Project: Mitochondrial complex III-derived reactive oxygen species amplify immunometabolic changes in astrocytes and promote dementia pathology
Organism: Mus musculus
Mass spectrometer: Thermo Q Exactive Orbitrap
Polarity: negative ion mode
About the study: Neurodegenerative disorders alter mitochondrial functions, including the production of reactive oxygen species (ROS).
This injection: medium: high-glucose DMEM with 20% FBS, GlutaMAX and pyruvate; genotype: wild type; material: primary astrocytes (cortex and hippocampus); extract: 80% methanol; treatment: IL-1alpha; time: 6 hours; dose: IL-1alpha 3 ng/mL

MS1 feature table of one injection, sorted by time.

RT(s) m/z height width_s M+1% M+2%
515 210.038 3.3e5 19 8 -
515 285.026 1.8e5 153 - -
515 485.048 1.3e5 24 - -
515 236.003 1.1e5 13 - -
515 89.027 6.7e4 41 - -
515 486.049 6.7e4 24 - -
515 205.997 5.5e4 22 - -
515 525.041 3.1e4 14 - -
516 143.991 2.0e5 31 - -
516 426.041 1.1e5 24 - -
516 299.002 6.8e4 51 - -
516 428.014 4.0e4 18 - -
516 568.052 2.8e4 20 - -
517 379.003 1.9e5 37 - -
517 507.042 1.2e5 19 - -
517 301.026 6.5e4 86 32 51
517 238.989 6.3e4 50 - -
517 254.948 4.7e4 63 - -
517 320.971 4.2e4 49 - -
517 152.023 4.2e4 20 - -
517 293.038 2.9e4 18 - -
517 652.022 2.5e4 16 - -
517 400.996 2.5e4 11 - -
518 155.010 1.2e5 13 - -
518 201.034 9.0e4 25 - -
518 591.013 7.1e4 16 52 44
518 651.021 3.5e4 15 - -
518 509.040 3.0e4 25 - -
518 673.015 2.6e4 11 - -
518 523.017 2.5e4 16 - -
518 441.014 2.4e4 31 - -
518 111.031 2.4e4 69 - -
520 425.040 2.9e5 29 - -
520 427.036 8.3e4 27 31 -
520 329.021 6.6e4 15 - -
520 487.045 5.7e4 20 42 -
520 567.051 5.4e4 18 - -
520 133.052 3.2e4 56 - -
520 569.049 3.0e4 15 - -
521 237.992 6.1e4 58 - -
521 508.044 4.9e4 25 - -
522 365.031 3.0e5 111 20 -
522 127.001 2.4e5 25 - -
522 194.906 1.6e5 18 - -
522 238.981 8.8e4 72 - -
522 269.013 8.3e4 20 - -
522 383.029 2.8e4 26 - -
522 262.036 2.8e4 14 - -
522 531.003 2.5e4 14 - -
523 189.007 1.1e5 26 - -
523 188.010 8.5e4 24 - -
523 260.963 5.9e4 66 - -
523 235.953 4.3e4 30 - -
523 195.906 2.7e4 21 - -
525 208.934 2.9e4 12 - -
526 258.182 3.5e4 11 - -
527 250.144 2.4e4 31 - -
528 180.033 1.9e5 22 - -
528 283.078 5.2e4 14 - -
528 361.007 3.7e4 7 - -
528 278.981 3.4e4 7 - -
528 395.029 3.4e4 27 - -
528 362.132 3.2e4 18 - -
528 141.023 3.0e4 25 - -
530 220.119 2.7e5 14 12 -
530 146.082 1.4e5 15 - -
531 485.062 6.1e4 22 - -
531 426.063 4.3e4 21 - -
531 140.986 4.0e4 19 - -
531 256.059 4.0e4 14 - -
531 299.073 3.8e4 21 - -
531 545.069 3.7e4 12 - -
531 114.031 2.7e4 11 - -
532 404.081 1.3e5 22 - -
532 344.060 7.8e4 22 - -
532 282.033 7.7e4 23 - -
532 215.041 4.1e4 18 - -
533 360.097 8.0e4 10 - -
533 151.051 5.5e4 139 - -
533 425.053 3.9e4 22 - -
533 132.066 3.7e4 32 - -
533 264.100 3.2e4 13 - -
533 341.171 2.7e4 5 - -
534 281.107 2.2e5 10 - -
534 208.119 1.7e5 9 - -
534 85.029 1.6e5 23 - -
534 405.055 7.4e4 25 - -
534 304.125 7.1e4 10 - -
534 485.199 6.4e4 11 - -
534 425.190 5.2e4 10 - -
534 426.180 4.5e4 10 - -
534 567.188 4.3e4 12 - -
534 346.161 4.1e4 8 - -
534 179.047 4.1e4 13 - -
534 367.135 3.6e4 12 - -
534 465.092 3.0e4 42 - -
534 298.033 2.8e4 13 - -
534 163.061 2.7e4 26 - -
534 568.190 2.7e4 6 - -
534 262.048 2.5e4 13 - -
